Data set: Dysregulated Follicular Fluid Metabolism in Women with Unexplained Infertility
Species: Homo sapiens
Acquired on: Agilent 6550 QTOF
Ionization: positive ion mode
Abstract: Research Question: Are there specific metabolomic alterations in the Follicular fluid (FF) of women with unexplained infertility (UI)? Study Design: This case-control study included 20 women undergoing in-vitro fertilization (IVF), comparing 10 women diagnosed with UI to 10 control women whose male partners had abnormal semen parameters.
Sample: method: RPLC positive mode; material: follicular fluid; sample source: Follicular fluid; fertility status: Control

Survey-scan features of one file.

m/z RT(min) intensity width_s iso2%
365.1880 5.24 5.0e3 35 -
277.1365 5.24 4.2e3 27 -
144.1360 5.24 4.1e3 56 -
315.1304 5.24 3.9e3 52 -
325.1928 5.24 3.6e3 23 -
380.2725 5.24 3.0e3 23 -
406.2730 5.24 2.7e3 44 -
250.1970 5.24 2.7e3 16 -
251.1792 5.24 2.6e3 16 -
386.2123 5.24 2.4e3 27 -
372.2316 5.24 2.4e3 36 -
371.1984 5.24 2.2e3 27 -
295.1136 5.24 2.2e3 23 -
232.1870 5.24 2.1e3 36 -
638.1424 5.24 2.1e3 16 -
338.1912 5.24 1.4e3 35 -
178.1200 5.31 1.1e4 85 -
342.2430 5.31 8.5e3 23 -
477.3024 5.31 6.8e3 23 42
128.1051 5.31 6.4e3 37 -
186.1093 5.31 5.9e3 16 -
352.2072 5.31 4.5e3 35 -
402.2316 5.31 4.4e3 16 -
216.1925 5.31 4.2e3 23 -
317.1178 5.31 4.2e3 16 -
358.2171 5.31 3.9e3 23 -
407.1860 5.31 3.4e3 16 -
180.1714 5.31 3.1e3 23 -
226.1424 5.31 3.0e3 20 -
219.0992 5.31 2.7e3 63 -
329.1341 5.31 2.7e3 40 -
640.1392 5.31 2.5e3 16 -
279.1545 5.31 2.4e3 47 -
394.2723 5.31 2.3e3 27 -
183.1130 5.31 2.3e3 35 -
192.1355 5.31 2.2e3 66 -
181.1561 5.31 2.2e3 31 -
163.1453 5.31 2.2e3 60 -
369.2195 5.31 2.1e3 40 -
293.1334 5.31 1.9e3 65 -
198.1471 5.31 1.9e3 23 -
362.2472 5.31 1.9e3 55 -
341.1885 5.31 1.6e3 61 -
203.1400 5.31 1.5e3 47 -
339.1730 5.31 1.4e3 30 -
281.1910 5.38 1.4e4 15 -
369.1832 5.38 5.5e3 36 -
247.1445 5.38 4.4e3 18 -
205.1191 5.38 4.4e3 70 -
212.1255 5.38 4.1e3 19 -
233.1138 5.38 3.5e3 60 -
239.1589 5.38 3.5e3 40 -
391.1950 5.38 3.2e3 33 -
266.1696 5.38 3.2e3 27 -
180.1034 5.38 3.0e3 57 -
319.2181 5.38 3.0e3 40 -
207.1342 5.38 2.9e3 16 -
386.2406 5.38 2.9e3 15 -
219.1339 5.38 2.9e3 99 -
168.0714 5.38 2.8e3 38 -
208.1663 5.38 2.7e3 30 -
270.0574 5.38 2.7e3 15 -
249.1457 5.38 2.5e3 73 -
245.1478 5.38 2.4e3 22 -
103.0737 5.38 2.2e3 70 -
367.2029 5.38 2.1e3 90 -
287.1959 5.38 2.0e3 47 -
384.2330 5.38 2.0e3 23 -
236.0857 5.43 1.0e4 15 -
333.1476 5.43 9.6e3 15 -
214.1039 5.43 9.3e3 15 -
231.1309 5.43 8.0e3 14 -
139.1106 5.43 7.9e3 102 -
216.1200 5.43 7.6e3 19 -
137.0578 5.43 4.2e3 135 -
258.2023 5.43 3.8e3 22 -
214.1766 5.43 3.3e3 23 -
189.0885 5.43 2.7e3 38 -
313.2002 5.43 2.6e3 22 -
217.1211 5.43 2.3e3 23 -
263.1235 5.43 1.9e3 53 -
210.1469 5.43 1.9e3 43 -
213.1469 5.43 1.9e3 37 -
203.0491 5.49 9.6e3 25 -
183.0775 5.49 5.9e3 38 -
331.1318 5.49 5.9e3 11 -
684.1654 5.49 4.7e3 21 -
168.1359 5.49 4.1e3 31 -
265.1781 5.49 3.8e3 25 -
285.1989 5.49 3.7e3 32 -
175.0760 5.49 2.7e3 14 -
231.0978 5.49 2.0e3 47 -
308.7580 5.49 1.5e3 115 -
153.0672 5.56 1.5e4 18 -
533.2993 5.56 1.0e4 24 -
309.1262 5.56 9.3e3 24 -
356.2570 5.56 8.8e3 17 -
129.0661 5.56 8.6e3 21 -
154.0746 5.56 7.7e3 18 -
278.2073 5.56 6.5e3 28 -
